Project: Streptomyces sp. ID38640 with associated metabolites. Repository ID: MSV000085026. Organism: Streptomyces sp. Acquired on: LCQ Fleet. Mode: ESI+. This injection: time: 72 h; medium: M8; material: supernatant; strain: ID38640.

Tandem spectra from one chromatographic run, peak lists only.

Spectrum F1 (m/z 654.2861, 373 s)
(591.364;100)
(537.251;82)
(636.272;55)
(619.270;48)
(606.448;33)
(436.818;27)
(536.347;24)
(454.068;23)
(554.209;22)
(485.125;22)
(312.173;22)
(520.198;20)
(295.100;19)
(618.160;18)
(227.057;18)
(380.238;18)
(471.160;18)
(455.244;18)
(393.105;17)
(282.165;16)
(322.194;15)
(277.126;15)
(324.733;14)
(254.020;14)
(424.680;14)
(423.681;14)
(579.357;14)
(363.048;13)
(376.143;13)
(284.853;13)
(525.368;12)
(286.074;12)
(255.067;12)
(252.132;12)
(431.328;11)
(247.913;11)

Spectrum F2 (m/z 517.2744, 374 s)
(319.242;100)
(201.136;96)
(401.221;40)
(484.313;36)
(316.247;30)
(283.182;20)
(181.198;20)
(499.423;17)
(298.190;11)
(505.465;9)
(507.227;9)
(219.019;7)
(154.116;6)
(399.059;6)
(183.084;5)
(301.170;5)
(252.154;4)
(498.343;4)
(366.208;3)
(289.109;3)
(165.056;3)
(402.215;3)
(317.045;2)
(374.361;2)

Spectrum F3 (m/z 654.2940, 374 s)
(636.102;100)
(591.235;100)
(537.036;95)
(409.026;35)
(637.112;33)
(465.182;28)
(355.039;27)
(424.168;25)
(629.863;22)
(554.225;22)
(454.335;18)
(525.381;18)
(392.317;17)
(553.089;17)
(234.949;16)
(610.513;16)
(391.155;16)
(571.225;16)
(211.062;15)
(605.896;15)
(213.189;15)
(619.149;15)
(617.316;14)
(493.150;14)
(327.837;14)
(618.248;13)
(266.303;13)
(292.176;12)
(418.497;12)
(345.076;12)
(364.314;11)
(306.864;11)
(404.211;11)
(284.057;11)
(376.320;10)
(279.027;10)

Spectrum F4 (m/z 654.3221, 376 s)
(591.294;100)
(483.376;72)
(537.125;42)
(608.356;39)
(277.121;39)
(322.247;36)
(378.236;35)
(309.910;28)
(542.997;28)
(271.903;26)
(636.404;26)
(328.687;25)
(474.408;24)
(402.087;24)
(508.312;24)
(424.384;22)
(262.064;21)
(471.386;21)
(626.788;20)
(437.212;20)
(237.143;18)
(523.353;18)
(573.681;18)
(459.114;17)
(295.198;17)
(539.089;17)
(628.044;17)
(272.831;15)
(454.056;15)
(476.327;14)
(356.081;14)
(618.905;14)
(372.233;14)
(635.490;13)
(420.925;12)
(319.178;12)

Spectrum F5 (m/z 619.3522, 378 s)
(519.272;100)
(319.293;12)
(401.266;11)
(201.087;7)
(419.111;4)
(301.163;3)
(610.255;2)
(283.271;2)

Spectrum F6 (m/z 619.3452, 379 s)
(519.291;100)
(319.244;12)
(401.212;10)
(301.208;4)
(419.143;3)
(201.096;3)
(283.264;2)

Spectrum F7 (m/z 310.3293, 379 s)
(301.085;100)
(260.137;19)
(201.070;12)
(302.098;9)
(219.179;4)
(118.919;2)

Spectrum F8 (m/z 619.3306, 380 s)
(519.294;100)
(319.259;11)
(401.256;11)
(201.089;4)
(301.168;3)

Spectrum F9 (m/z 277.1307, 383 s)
(229.027;100)
(186.132;58)
(247.041;57)
(230.102;19)
(260.050;18)
(204.037;13)
(144.072;13)
(202.177;9)
(241.110;9)
(187.899;6)
(231.069;5)
(235.186;3)
(259.045;3)
(241.940;3)

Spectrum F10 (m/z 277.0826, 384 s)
(229.070;100)
(186.129;55)
(246.982;46)
(230.039;32)
(260.086;20)
(144.188;18)
(203.980;14)
(259.272;10)
(241.083;8)
(201.076;7)
(188.054;4)
(202.078;4)
(156.116;3)
(129.918;2)

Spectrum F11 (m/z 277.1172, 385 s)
(229.059;100)
(246.966;68)
(185.999;51)
(230.096;23)
(144.032;22)
(260.042;21)
(241.107;14)
(203.912;14)
(202.064;8)
(188.136;5)
(156.089;4)
(200.805;3)
(168.170;3)
(231.085;3)
(258.812;2)

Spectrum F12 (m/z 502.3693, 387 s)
(484.177;100)
(401.144;21)
(276.960;11)
(388.064;9)
(201.203;6)
(464.988;5)
(255.069;4)
(459.110;3)
(166.129;3)
(492.795;3)
(330.223;2)
(452.732;2)

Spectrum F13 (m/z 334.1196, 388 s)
(315.963;100)
(299.091;99)
(298.096;58)
(289.026;43)
(316.967;41)
(169.966;31)
(129.962;19)
(160.075;18)
(205.064;16)
(186.898;8)
(147.066;7)
(301.748;7)
(114.918;5)
(271.079;3)

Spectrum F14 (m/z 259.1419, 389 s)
(241.090;100)
(211.167;29)
(223.132;18)
(195.207;3)

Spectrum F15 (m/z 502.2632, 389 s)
(484.318;100)
(401.006;33)
(483.471;17)
(368.122;10)
(438.405;8)
(201.049;8)
(166.177;4)
(269.055;3)
(344.142;3)
(319.129;3)

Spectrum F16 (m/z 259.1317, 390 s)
(241.112;100)
(211.041;35)
(223.128;17)

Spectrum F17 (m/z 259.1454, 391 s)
(241.051;100)
(211.115;19)
(223.159;15)
(195.127;3)

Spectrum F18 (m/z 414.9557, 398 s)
(278.905;100)
(137.010;70)
(397.303;22)
(177.212;13)
(252.090;10)
(221.032;10)
(299.046;5)
(260.877;5)
(379.311;5)
(408.917;4)
(319.339;4)
(163.826;3)

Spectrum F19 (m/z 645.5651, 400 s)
(627.490;100)
(344.131;57)
(499.265;41)
(430.300;35)
(501.230;34)
(288.185;29)
(287.200;29)
(574.386;27)
(221.078;26)
(256.184;25)
(415.994;24)
(398.122;24)
(377.082;24)
(383.423;24)
(526.289;23)
(444.148;23)
(281.168;23)
(300.097;22)
(476.166;20)
(617.233;20)
(245.117;20)
(333.248;19)
(280.265;18)
(580.885;18)
(299.011;18)
(342.285;18)
(367.137;17)
(438.227;16)
(201.985;16)
(454.267;16)
(329.113;16)
(359.986;15)
(215.012;14)
(368.140;14)
(496.215;14)
(318.219;13)

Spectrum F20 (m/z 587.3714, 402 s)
(387.214;100)
(201.074;50)
(401.214;49)
(187.120;11)
(283.216;11)
(301.217;5)
(269.243;4)
(182.890;4)
(369.131;4)
(402.339;3)
(369.817;2)
(455.012;2)
(578.187;2)
(254.073;2)

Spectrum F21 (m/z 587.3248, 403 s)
(387.162;100)
(401.250;79)
(201.191;55)
(187.127;26)
(283.197;19)
(300.967;7)
(270.898;5)
(397.464;4)
(286.784;3)
(569.247;3)
(383.274;2)
(488.433;2)
(371.415;2)
(501.374;2)
(453.908;2)
(487.270;2)
(411.390;2)

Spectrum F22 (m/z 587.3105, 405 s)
(387.189;100)
(401.268;57)
(201.167;43)
(187.155;27)
(283.153;20)
(569.390;11)
(369.374;6)
(483.225;6)
(468.900;5)
(301.105;5)
(269.137;5)
(305.257;4)
(532.389;4)
(183.193;3)
(237.114;3)
(568.132;2)
(287.327;2)

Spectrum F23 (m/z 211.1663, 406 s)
(183.118;100)
(138.054;72)
(85.952;64)
(155.092;48)
(194.185;40)
(166.039;12)
(126.941;5)
(83.969;3)

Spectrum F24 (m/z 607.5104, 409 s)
(307.304;100)
(508.131;52)
(507.209;48)
(563.336;20)
(407.413;17)
(389.396;16)
(397.081;15)
(290.306;15)
(588.321;13)
(406.787;11)
(564.446;11)
(589.148;7)
(430.822;7)
(590.570;7)
(306.274;6)
(535.561;5)
(573.513;5)
(434.139;5)
(545.437;5)
(379.390;4)
(305.224;4)
(405.315;4)
(540.002;4)
(482.319;3)
(345.410;3)
(289.136;3)

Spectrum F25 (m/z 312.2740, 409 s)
(303.203;100)
(229.758;15)
(211.778;4)

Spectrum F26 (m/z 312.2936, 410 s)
(303.245;100)
(229.746;36)
(221.248;10)

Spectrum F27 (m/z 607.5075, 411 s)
(307.234;100)
(507.513;59)
(407.353;37)
(321.349;17)
(433.019;11)
(576.313;10)
(308.251;9)
(588.293;9)
(563.542;9)
(490.950;9)
(512.447;9)
(390.231;8)
(325.375;7)
(579.345;7)
(463.411;6)
(264.279;6)
(449.118;4)
(309.319;4)
(290.331;4)
(294.014;3)
(202.103;3)
(323.235;3)
(490.341;3)
(335.713;3)
(474.441;3)
(508.536;2)
(373.200;2)

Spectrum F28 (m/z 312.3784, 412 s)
(303.215;100)
(294.696;3)
(303.945;2)

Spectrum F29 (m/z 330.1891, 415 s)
(194.981;100)
(213.030;52)
(166.827;19)
(184.862;11)
(311.994;10)
(283.776;10)
(138.956;7)
(302.291;5)
(217.145;4)
(127.962;4)
(153.076;4)
(122.149;4)
(311.106;3)
(116.034;3)
(320.153;3)
(234.819;2)

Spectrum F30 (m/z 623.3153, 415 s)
(605.306;100)
(323.283;90)
(604.367;88)
(423.090;47)
(523.395;35)
(576.436;31)
(457.795;17)
(550.487;17)
(587.501;16)
(507.772;13)
(405.459;13)
(377.138;12)
(394.051;12)
(406.168;11)
(292.225;10)
(229.227;10)
(561.098;9)
(468.424;8)
(366.224;8)
(579.451;8)
(305.340;8)
(479.359;7)
(348.397;7)
(333.206;5)
(407.889;5)
(490.347;5)
(350.314;5)

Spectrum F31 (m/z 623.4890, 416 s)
(323.203;100)
(423.398;52)
(605.576;30)
(604.909;23)
(406.180;22)
(441.127;20)
(479.573;19)
(440.439;18)
(434.418;17)
(205.010;17)
(279.333;15)
(576.550;13)
(350.184;13)
(340.721;13)
(593.391;13)
(206.144;12)
(250.994;12)
(431.377;12)
(489.112;11)
(395.436;11)
(324.386;11)
(241.176;8)
(350.904;8)
(405.383;6)
(377.332;6)
(408.105;6)
(551.120;5)
(308.192;5)
(333.142;5)
(379.142;5)
(239.826;5)
(223.229;5)
(389.438;4)
(278.193;4)
(209.183;3)
(281.282;3)

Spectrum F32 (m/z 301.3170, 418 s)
(201.040;100)
(201.916;5)
(165.132;3)
(166.052;3)
(283.271;3)
(183.138;2)

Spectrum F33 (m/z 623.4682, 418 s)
(423.388;100)
(323.328;53)
(523.231;43)
(223.190;31)
(405.265;25)
(424.440;16)
(607.409;12)
(550.289;11)
(505.577;10)
(605.471;9)
(334.396;9)
(224.044;9)
(278.984;8)
(406.248;8)
(325.398;8)
(507.335;8)
(506.491;5)
(292.350;4)
(437.516;4)
(324.256;4)
(421.394;4)
(366.023;3)
(524.466;3)
(551.561;3)
(322.038;3)
(235.124;3)
(479.470;2)

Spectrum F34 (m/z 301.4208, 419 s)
(201.097;100)
(283.107;3)
(165.124;3)
(183.056;2)

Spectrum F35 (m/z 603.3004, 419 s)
(402.138;100)
(401.112;55)
(201.052;33)
(202.082;26)
(403.267;15)
(283.275;13)
(284.208;10)
(483.909;6)
(301.984;6)
(320.185;4)
(356.236;3)
(384.476;3)
(584.549;3)

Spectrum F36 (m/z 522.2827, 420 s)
(486.162;100)
(504.087;53)
(438.142;16)
(468.470;6)
(466.816;2)
(467.765;2)
(360.078;2)

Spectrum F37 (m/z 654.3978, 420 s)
(636.652;100)
(537.218;80)
(295.103;74)
(269.025;57)
(437.375;48)
(392.100;48)
(320.876;46)
(635.866;44)
(406.270;43)
(555.361;42)
(282.285;40)
(350.288;35)
(408.203;35)
(618.268;35)
(328.143;34)
(591.484;34)
(554.420;32)
(265.975;32)
(326.913;32)
(421.839;32)
(526.503;31)
(283.845;27)
(378.355;27)
(509.735;25)
(272.152;24)
(251.924;24)
(488.141;24)
(396.236;24)
(518.053;23)
(364.360;23)
(257.049;22)
(372.334;22)
(588.347;22)
(624.437;22)
(322.383;22)
(525.174;21)

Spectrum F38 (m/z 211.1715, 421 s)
(85.924;100)
(183.005;70)
(69.950;48)
(138.140;48)
(155.111;22)
(194.099;17)
(114.104;8)
(165.074;8)
(165.882;7)
(127.135;7)
(167.079;6)
(99.955;4)
(109.891;3)
(97.874;3)

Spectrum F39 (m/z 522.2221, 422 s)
(486.147;100)
(504.081;44)
(438.208;24)
(468.186;14)
(370.916;4)
(360.235;4)

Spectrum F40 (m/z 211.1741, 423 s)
(86.038;100)
(183.124;74)
(138.129;54)
(69.971;35)
(155.052;23)
(194.232;13)
(126.944;9)
(165.128;9)
(165.989;5)
(123.083;2)
(182.055;2)
